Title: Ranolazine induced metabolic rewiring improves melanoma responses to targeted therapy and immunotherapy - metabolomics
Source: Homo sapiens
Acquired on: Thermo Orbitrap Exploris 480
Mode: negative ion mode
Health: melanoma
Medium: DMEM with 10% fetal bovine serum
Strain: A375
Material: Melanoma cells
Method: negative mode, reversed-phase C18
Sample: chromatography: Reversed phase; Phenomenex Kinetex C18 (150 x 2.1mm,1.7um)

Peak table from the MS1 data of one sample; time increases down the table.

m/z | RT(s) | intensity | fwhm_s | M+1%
751.960 | 44 | 1.6e5 | 6 | -
615.953 | 44 | 1.2e5 | 4 | -
511.027 | 44 | 8.2e4 | 2 | -
698.500 | 45 | 1.5e5 | 4 | -
902.923 | 45 | 1.1e5 | 1 | -
695.964 | 45 | 2.3e5 | 7 | -
546.963 | 45 | 4.0e5 | 8 | -
664.984 | 45 | 2.7e5 | 4 | -
966.959 | 45 | 2.5e5 | 5 | -
764.977 | 45 | 2.4e5 | 6 | 70
603.973 | 45 | 2.3e5 | 3 | -
683.982 | 45 | 2.3e5 | 5 | -
794.966 | 45 | 2.2e5 | 8 | -
673.028 | 45 | 2.1e5 | 6 | -
729.975 | 45 | 2.0e5 | 4 | -
710.968 | 45 | 1.7e5 | 5 | -
658.976 | 45 | 1.3e5 | 5 | -
616.945 | 45 | 1.3e5 | 9 | -
765.945 | 45 | 1.3e5 | 2 | -
928.925 | 45 | 1.0e5 | 5 | -
141.021 | 46 | 6.2e5 | 5 | -
577.010 | 46 | 3.9e5 | 6 | -
316.984 | 46 | 3.6e5 | 11 | -
649.989 | 46 | 3.3e5 | 6 | -
567.986 | 46 | 3.1e5 | 5 | -
860.995 | 46 | 2.9e5 | 4 | 71
480.991 | 46 | 2.7e5 | 7 | -
164.072 | 46 | 2.6e5 | 4 | -
567.027 | 46 | 2.5e5 | 2 | -
594.990 | 46 | 2.5e5 | 4 | -
553.012 | 46 | 2.2e5 | 3 | -
649.029 | 46 | 2.1e5 | 3 | -
662.471 | 46 | 1.8e5 | 4 | -
942.941 | 46 | 1.7e5 | 4 | -
587.476 | 46 | 1.6e5 | 4 | -
754.948 | 46 | 1.5e5 | 2 | -
732.494 | 46 | 1.5e5 | 3 | -
591.971 | 46 | 1.5e5 | 2 | -
873.985 | 46 | 1.4e5 | 2 | -
158.127 | 46 | 1.3e5 | 1 | -
141.024 | 46 | 1.3e5 | 2 | -
876.969 | 46 | 1.1e5 | 3 | -
844.964 | 46 | 6.4e5 | 4 | 24
926.967 | 46 | 6.4e5 | 3 | -
615.995 | 46 | 5.5e5 | 5 | 40
672.971 | 46 | 5.2e5 | 6 | -
620.967 | 46 | 4.8e5 | 4 | 39
628.966 | 46 | 3.5e5 | 6 | -
731.992 | 46 | 3.4e5 | 5 | -
576.952 | 46 | 3.3e5 | 6 | -
825.976 | 46 | 3.0e5 | 2 | -
635.992 | 46 | 2.7e5 | 2 | -
428.977 | 46 | 2.7e5 | 5 | -
736.965 | 46 | 2.7e5 | 4 | -
601.979 | 46 | 2.5e5 | 2 | -
740.958 | 46 | 2.2e5 | 7 | -
691.492 | 46 | 2.2e5 | 2 | -
698.977 | 46 | 1.9e5 | 4 | -
635.013 | 46 | 1.8e5 | 4 | -
952.944 | 46 | 1.7e5 | 2 | -
510.980 | 46 | 1.6e5 | 5 | -
623.982 | 46 | 1.6e5 | 5 | -
751.482 | 46 | 1.5e5 | 2 | -
779.960 | 46 | 1.4e5 | 4 | -
724.943 | 46 | 1.2e5 | 1 | -
73.000 | 46 | 1.1e5 | 3 | -
141.013 | 46 | 6.1e5 | 3 | -
702.970 | 46 | 5.7e5 | 3 | 42
778.992 | 46 | 5.4e5 | 5 | 50
709.979 | 46 | 5.4e5 | 3 | -
668.977 | 46 | 5.3e5 | 4 | 50
697.998 | 46 | 4.9e5 | 4 | -
743.973 | 46 | 4.5e5 | 3 | -
750.980 | 46 | 3.9e5 | 3 | -
524.996 | 46 | 3.7e5 | 7 | -
647.971 | 46 | 3.6e5 | 4 | -
398.988 | 46 | 3.4e5 | 7 | -
754.974 | 46 | 3.4e5 | 6 | -
791.982 | 46 | 3.1e5 | 3 | -
836.976 | 46 | 3.0e5 | 6 | -
635.963 | 46 | 2.9e5 | 4 | -
609.489 | 46 | 2.9e5 | 1 | -
803.961 | 46 | 2.8e5 | 4 | -
681.964 | 46 | 2.8e5 | 4 | -
784.974 | 46 | 2.7e5 | 5 | -
654.962 | 46 | 2.6e5 | 5 | -
710.480 | 46 | 2.3e5 | 3 | -
717.966 | 46 | 2.2e5 | 3 | -
832.984 | 46 | 2.2e5 | 2 | -
676.964 | 46 | 2.2e5 | 5 | -
866.979 | 46 | 2.1e5 | 4 | -
833.964 | 46 | 2.0e5 | 2 | -
389.291 | 46 | 1.9e5 | 4 | -
815.943 | 46 | 1.9e5 | 4 | -
849.937 | 46 | 1.8e5 | 3 | -
749.947 | 46 | 1.6e5 | 4 | -
820.920 | 46 | 1.6e5 | 3 | -
948.982 | 46 | 1.5e5 | 4 | -
758.968 | 46 | 1.5e5 | 2 | -
780.503 | 46 | 1.5e5 | 4 | -
739.502 | 46 | 1.4e5 | 2 | -
385.008 | 46 | 1.4e5 | 3 | -
822.983 | 46 | 1.3e5 | 4 | -
586.974 | 46 | 4.7e5 | 4 | 52
688.973 | 46 | 2.7e5 | 3 | -
818.969 | 46 | 2.4e5 | 5 | -
553.990 | 46 | 2.0e5 | 6 | -
900.931 | 46 | 2.0e5 | 4 | -
777.966 | 46 | 1.8e5 | 4 | -
607.950 | 46 | 1.8e5 | 4 | -
688.945 | 46 | 1.7e5 | 4 | -
734.948 | 46 | 1.7e5 | 4 | -
238.994 | 46 | 1.4e5 | 9 | -
705.985 | 46 | 1.4e5 | 4 | -
750.960 | 46 | 1.3e5 | 4 | -
740.979 | 46 | 1.0e5 | 3 | -
793.462 | 46 | 9.4e4 | 1 | -
830.948 | 47 | 4.0e5 | 5 | -
912.952 | 47 | 3.3e5 | 5 | -
145.963 | 47 | 3.0e5 | 10 | -
712.963 | 47 | 2.4e5 | 7 | -
546.980 | 47 | 2.2e5 | 2 | -
587.954 | 47 | 1.8e5 | 4 | -
763.941 | 47 | 1.7e5 | 3 | -
730.952 | 47 | 1.6e5 | 2 | -
775.949 | 47 | 1.3e5 | 3 | -
898.932 | 47 | 1.2e5 | 4 | -
879.938 | 47 | 1.0e5 | 3 | -
600.464 | 47 | 1.0e5 | 3 | -
703.950 | 47 | 8.4e4 | 3 | -
696.989 | 47 | 6.9e5 | 5 | -
682.974 | 47 | 4.2e5 | 5 | -
565.969 | 47 | 3.6e5 | 2 | -
493.994 | 47 | 3.4e5 | 6 | -
755.953 | 47 | 3.3e5 | 3 | -
884.956 | 47 | 3.1e5 | 5 | 68
655.959 | 47 | 1.9e5 | 4 | -
278.986 | 47 | 1.8e5 | 9 | -
582.980 | 47 | 1.7e5 | 4 | -
628.478 | 47 | 1.7e5 | 5 | -
657.976 | 47 | 1.6e5 | 2 | -
608.946 | 47 | 1.5e5 | 3 | -
669.984 | 47 | 1.4e5 | 4 | -
517.958 | 47 | 1.3e5 | 4 | -
715.454 | 47 | 1.2e5 | 2 | -
234.981 | 47 | 1.1e5 | 10 | -
658.955 | 47 | 3.2e5 | 6 | -
545.973 | 47 | 2.8e5 | 4 | -
464.959 | 47 | 2.7e5 | 10 | -
767.934 | 47 | 2.6e5 | 2 | -
639.956 | 47 | 2.5e5 | 4 | -
674.956 | 47 | 1.9e5 | 3 | -
693.946 | 47 | 1.8e5 | 5 | -
611.943 | 47 | 1.7e5 | 4 | -
678.923 | 47 | 1.6e5 | 4 | -
397.975 | 47 | 1.5e5 | 4 | -
770.948 | 47 | 1.1e5 | 4 | -
602.977 | 47 | 1.1e5 | 2 | -
764.919 | 47 | 1.1e5 | 4 | -
756.455 | 47 | 1.0e5 | 2 | -
590.968 | 47 | 6.2e5 | 6 | -
627.976 | 47 | 5.8e5 | 4 | -
579.966 | 47 | 4.4e5 | 4 | -
606.971 | 47 | 4.1e5 | 4 | -
538.965 | 47 | 2.6e5 | 4 | -
591.947 | 47 | 2.3e5 | 5 | -
648.951 | 47 | 2.3e5 | 3 | -
494.949 | 47 | 2.2e5 | 8 | -
572.959 | 47 | 2.0e5 | 5 | -
808.937 | 47 | 2.0e5 | 4 | -
788.937 | 47 | 2.0e5 | 5 | -
741.957 | 47 | 1.7e5 | 2 | -
531.957 | 47 | 1.7e5 | 4 | -
332.003 | 47 | 1.5e5 | 8 | -
592.954 | 47 | 1.4e5 | 5 | -
689.953 | 47 | 1.4e5 | 3 | -
787.928 | 47 | 1.4e5 | 3 | -
429.023 | 47 | 1.1e5 | 6 | -
614.462 | 47 | 1.0e5 | 3 | -
442.993 | 48 | 5.5e5 | 6 | -
661.970 | 48 | 5.1e5 | 4 | -
360.990 | 48 | 4.7e5 | 6 | -
748.945 | 48 | 4.4e5 | 6 | -
411.991 | 48 | 3.7e5 | 5 | -
802.954 | 48 | 3.6e5 | 5 | -
721.959 | 48 | 3.3e5 | 4 | -
640.964 | 48 | 3.1e5 | 5 | -
613.960 | 48 | 2.9e5 | 3 | 57
113.993 | 48 | 2.7e5 | 5 | -
763.966 | 48 | 2.6e5 | 3 | -
659.952 | 48 | 2.6e5 | 2 | -
504.971 | 48 | 2.1e5 | 4 | -
142.996 | 48 | 2.1e5 | 13 | -
950.928 | 48 | 1.8e5 | 4 | -
533.987 | 48 | 1.8e5 | 4 | -
774.942 | 48 | 1.8e5 | 3 | -
845.943 | 48 | 1.7e5 | 2 | -
651.937 | 48 | 1.6e5 | 4 | -
737.963 | 48 | 1.5e5 | 3 | -
738.915 | 48 | 1.4e5 | 4 | -
